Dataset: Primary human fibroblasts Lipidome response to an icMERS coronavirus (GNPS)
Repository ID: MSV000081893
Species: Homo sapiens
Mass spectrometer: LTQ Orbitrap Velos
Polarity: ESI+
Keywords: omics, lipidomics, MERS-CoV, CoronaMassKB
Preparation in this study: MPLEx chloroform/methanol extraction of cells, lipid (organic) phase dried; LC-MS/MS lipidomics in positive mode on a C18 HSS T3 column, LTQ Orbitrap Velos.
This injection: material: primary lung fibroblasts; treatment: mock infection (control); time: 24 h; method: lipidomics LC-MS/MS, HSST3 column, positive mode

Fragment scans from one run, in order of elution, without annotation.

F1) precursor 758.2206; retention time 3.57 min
503.109:122 475.007:51 429.090:321 415.037:565 359.029:601 355.070:474 344.976:59 341.018:285 326.964:31 299.062:999 295.105:39 285.010:82 281.052:487 239.095:208 225.043:207 223.064:35 221.084:329 167.055:136 149.045:478

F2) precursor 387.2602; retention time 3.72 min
387.263:34 313.163:157 255.121:565 253.141:45 197.079:57 195.099:282 187.145:46 183.063:318 181.084:189 171.149:999 138.065:60 137.057:51 123.042:87

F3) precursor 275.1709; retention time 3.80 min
258.143:461 240.131:999 222.122:266 215.146:224 194.125:588 186.032:169 137.095:198 133.107:199 113.060:274 111.080:217

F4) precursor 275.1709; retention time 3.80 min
259.064:44 258.165:995 257.216:230 243.197:46 240.247:217 239.209:47 233.140:71 147.175:34 59.088:999

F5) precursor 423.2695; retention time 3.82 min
423.271:495 414.885:852 406.250:152 405.291:999 404.337:72 395.432:49 391.422:281 387.437:130 381.342:70 377.200:108 366.402:47 365.373:235 363.194:267 360.373:55 359.313:101 351.283:76 349.364:111 347.394:47 346.272:45 342.369:56 341.385:88 329.399:56 305.187:52 292.308:68 285.176:62 277.213:71 265.283:72 251.316:120 249.243:58 237.221:68 235.187:53 224.100:68 223.034:50 209.244:80 181.124:66 166.148:50

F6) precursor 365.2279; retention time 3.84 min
356.362:233 348.209:368 347.271:999 346.246:114 338.240:51 337.299:56 334.188:74 333.229:324 329.268:199 321.236:117 320.357:107 319.149:138 317.251:59 309.046:45 308.287:123 307.205:298 305.167:132 302.240:132 301.214:50 295.277:76 293.127:64 291.194:66 289.145:51 287.176:71 277.239:48 251.220:95 249.161:56 227.218:131 221.117:55 212.186:48 195.092:69 191.233:53 183.037:56 151.074:63 123.049:62 115.053:53

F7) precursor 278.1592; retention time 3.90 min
261.218:497 260.256:779 250.194:82 247.060:48 246.172:104 243.100:455 237.086:59 231.193:32 225.115:43 221.108:43 219.246:42 218.155:75 215.086:999 204.151:178 200.930:58 197.215:35 196.181:65 192.117:273 181.135:68 169.070:45 165.018:51 164.139:46 146.132:66 143.188:47 129.109:218 128.092:109 123.048:36 116.147:35 101.084:36 97.109:37

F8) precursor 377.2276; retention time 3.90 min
362.396:264 355.294:303 345.160:290 329.160:309 281.137:296 271.277:270 259.726:282 251.161:405 197.114:475 197.077:294 181.083:865 165.089:999 153.089:379 152.940:278 141.921:313 114.912:220 106.907:425

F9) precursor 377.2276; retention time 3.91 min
368.980:683 368.194:214 360.345:299 359.300:999 349.344:146 345.279:743 341.270:134 333.238:107 332.248:143 329.330:164 319.298:161 314.246:92 307.187:78 303.312:147 294.682:77 293.240:91 289.307:113 279.762:258 277.213:125 271.208:97 265.226:71 257.203:152 251.277:497 247.214:117 245.064:92 241.236:105 239.149:253 236.216:78 228.873:82 225.211:115 209.242:142 207.898:102 207.017:104 196.196:74 157.128:81 155.170:75

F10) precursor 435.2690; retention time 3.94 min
426.957:236 418.287:146 417.364:473 403.442:129 401.424:92 399.294:56 391.298:41 382.824:58 377.364:88 376.203:38 375.293:167 363.323:47 361.316:91 359.700:44 347.267:51 329.195:171 326.112:35 325.027:242 324.048:36 322.962:999 321.005:412 319.069:46 287.214:106 271.287:73 267.185:38 243.227:41 235.151:43 229.281:60 227.132:48 219.235:38 213.061:51 211.090:222 209.244:80 188.185:48 187.229:152 123.066:37

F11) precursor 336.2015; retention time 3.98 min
319.235:999 318.251:436 301.098:412 291.271:151 283.246:39 279.072:30 261.196:147 251.208:175 243.247:81 201.233:172 173.155:91 169.172:101 156.983:79 155.158:68 143.111:47 141.135:57 123.100:269 121.080:49 115.153:251 111.074:38

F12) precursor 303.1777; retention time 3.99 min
286.166:403 285.239:999 275.242:88 274.294:53 271.179:898 270.289:79 267.201:34 262.156:34 259.324:63 258.108:38 257.250:48 247.224:130 245.303:69 242.241:32 240.107:102 233.049:66 231.942:45 229.194:34 215.197:126 210.985:55 207.070:34 206.096:34 205.223:32 196.107:48 190.171:38 177.028:72 175.109:44 172.197:50 158.098:62 155.103:90 151.133:131 139.095:37 138.112:61 137.024:99 122.913:90 112.111:48

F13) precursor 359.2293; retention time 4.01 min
350.842:31 327.175:76 327.143:36 285.131:278 271.153:99 271.115:470 269.137:91 255.159:39 255.120:93 253.142:44 239.127:39 239.093:33 225.110:47 221.152:37 219.102:36 213.107:44 211.094:556 197.115:109 197.079:641 195.099:46 181.083:83 179.068:115 165.053:65 155.068:55 151.073:44 143.118:219 139.073:98 137.058:490 123.042:999

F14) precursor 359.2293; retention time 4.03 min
342.214:166 341.180:304 329.196:40 327.249:214 324.186:50 323.267:75 317.330:42 316.130:64 314.315:40 301.209:82 299.206:137 295.202:47 285.109:455 271.082:754 269.191:64 267.206:76 255.154:141 235.170:40 229.177:43 227.169:114 225.124:58 217.240:92 213.101:65 211.032:359 199.162:35 197.068:346 195.108:47 193.082:39 183.114:35 179.061:75 165.098:38 143.063:999 139.133:48 138.048:65 136.963:148 122.993:284

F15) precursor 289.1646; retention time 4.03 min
289.161:999 278.120:159 271.166:295 259.762:159 243.175:228 205.117:165 202.180:524 185.169:202 184.170:588 157.142:705 156.139:518 115.075:217 102.091:367 98.098:178 97.065:189

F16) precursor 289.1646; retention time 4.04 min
272.878:57 272.150:761 271.115:999 261.201:99 259.121:39 257.099:170 256.266:40 254.123:104 253.188:93 247.117:38 245.195:79 244.182:56 243.164:100 232.267:35 231.194:105 230.135:47 227.142:70 217.155:50 215.152:90 213.151:35 205.208:42 203.214:65 202.208:81 189.158:48 188.205:65 185.181:195 184.198:250 179.149:41 172.183:69 171.160:47 169.149:68 157.114:251 156.050:278 147.039:42 138.834:36 116.091:38

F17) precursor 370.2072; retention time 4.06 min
353.189:999 352.228:42 265.109:218 221.034:56 177.038:149 132.987:66 89.048:37

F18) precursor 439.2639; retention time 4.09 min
422.271:173 421.265:999 409.339:175 407.280:347 403.120:118 395.172:181 393.330:125 388.230:68 381.279:664 379.262:391 375.262:234 365.419:118 361.325:69 351.181:347 342.345:55 339.248:69 337.274:58 335.234:87 324.921:85 321.207:58 309.366:135 307.183:202 295.137:74 283.340:54 281.163:79 277.160:72 273.135:54 267.136:151 253.091:59 251.216:64 211.035:58 209.036:133 195.096:81 190.978:98 187.177:70 171.152:62

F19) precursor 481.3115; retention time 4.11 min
472.883:999 466.341:34 464.307:148 463.388:457 462.270:41 450.743:60 449.255:73 435.531:41 423.299:408 421.322:78 407.262:47 406.349:31 405.314:601 404.694:60 393.176:30 387.179:460 381.214:31 369.200:632 368.218:84 367.257:178 353.267:149 335.263:38 329.248:64 295.167:59 233.071:30 215.108:89 181.014:79 157.021:193 155.064:50 141.059:41 123.080:42 99.046:49

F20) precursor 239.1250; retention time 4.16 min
221.115:208 209.169:211 207.066:46 193.182:44 181.179:37 179.127:40 163.101:999

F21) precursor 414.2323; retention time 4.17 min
397.272:999 396.313:55 353.283:35 329.203:30 309.198:203 265.223:67 221.094:149 177.063:57 133.085:106

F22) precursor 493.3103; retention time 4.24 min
482.279:219 476.316:161 475.341:999 463.310:192 461.314:733 457.453:183 447.457:260 446.295:193 445.438:148 435.345:682 434.664:138 433.389:276 431.071:200 419.339:673 417.356:481 406.182:138 405.234:215 403.048:136 401.287:141 399.227:191 391.430:134 387.227:172 381.197:158 361.163:215 345.227:142 329.210:216 311.312:224 287.210:341 285.219:172 271.141:210 267.288:368 249.124:141 227.051:155 213.138:178 195.142:202 187.167:362

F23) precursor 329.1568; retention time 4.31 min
311.195:97 297.228:30 269.154:124 255.098:999 253.077:72 251.092:49 239.089:89 237.108:36 211.168:36 197.081:445 195.096:200 183.045:261 181.066:189 165.015:32 139.091:55 138.023:48 137.031:244 122.976:98

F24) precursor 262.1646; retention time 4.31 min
244.131:999 205.117:513 171.943:584 169.019:553 149.061:990 106.905:841 103.034:561 97.065:698

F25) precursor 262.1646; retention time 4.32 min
245.153:999 244.201:527 234.224:121 230.214:74 227.129:944 220.079:37 217.129:315 216.160:76 209.130:96 206.172:97 199.147:34 188.158:153 185.198:286 167.118:83 155.131:31 143.133:41 139.166:82 127.020:171 113.105:145 109.148:176 99.051:101

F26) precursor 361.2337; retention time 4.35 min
344.203:664 343.257:999 333.241:96 329.220:522 327.346:96 326.050:151 325.233:239 316.220:280 315.239:243 303.303:159 301.028:253 298.252:258 287.162:854 284.192:101 273.167:185 272.192:92 271.162:419 269.223:573 261.261:145 259.169:91 255.173:842 240.148:85 229.018:411 227.107:131 217.139:95 213.027:623 211.221:339 209.137:189 197.176:353 195.175:254 183.076:148 181.122:130 168.824:214 155.037:219 139.155:140 123.102:184

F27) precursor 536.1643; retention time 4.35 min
415.037:435 359.029:155 344.977:213 341.018:73 326.966:43 299.062:999 281.051:557 239.095:69 225.043:30 223.064:95 221.084:93 167.056:155 149.045:465

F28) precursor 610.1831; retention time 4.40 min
418.996:74 415.037:96 400.985:109 355.070:999 344.977:50 299.062:226 285.010:284 281.052:126 239.095:161 221.085:242 167.056:53 149.045:158

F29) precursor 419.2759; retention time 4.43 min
389.189:103 387.171:128 357.165:333 345.191:100 345.159:164 345.127:414 329.157:232 327.178:160 315.165:421 313.164:162 287.144:201 287.090:153 271.152:146 271.110:532 269.137:197 255.120:538 227.125:254 213.110:414 213.053:321 211.094:363 209.115:636 197.114:235 197.079:944 195.100:318 193.084:90 183.063:153 181.083:225 179.068:128 177.090:134 165.089:457 151.073:109 149.024:193 139.073:189 137.057:740 123.042:999 105.070:212

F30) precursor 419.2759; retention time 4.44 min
402.275:122 401.248:540 389.265:158 387.230:746 385.355:87 383.316:84 374.308:50 361.269:188 359.282:64 347.272:72 345.187:999 331.318:82 330.287:55 329.181:140 327.202:136 315.245:154 313.237:69 293.225:87 287.138:232 285.142:68 275.181:304 271.110:411 269.130:205 267.231:51 255.150:292 253.155:107 227.181:150 213.102:315 211.063:311 209.204:64 197.138:197 195.134:149 181.135:100 137.063:192 127.103:185 123.050:156
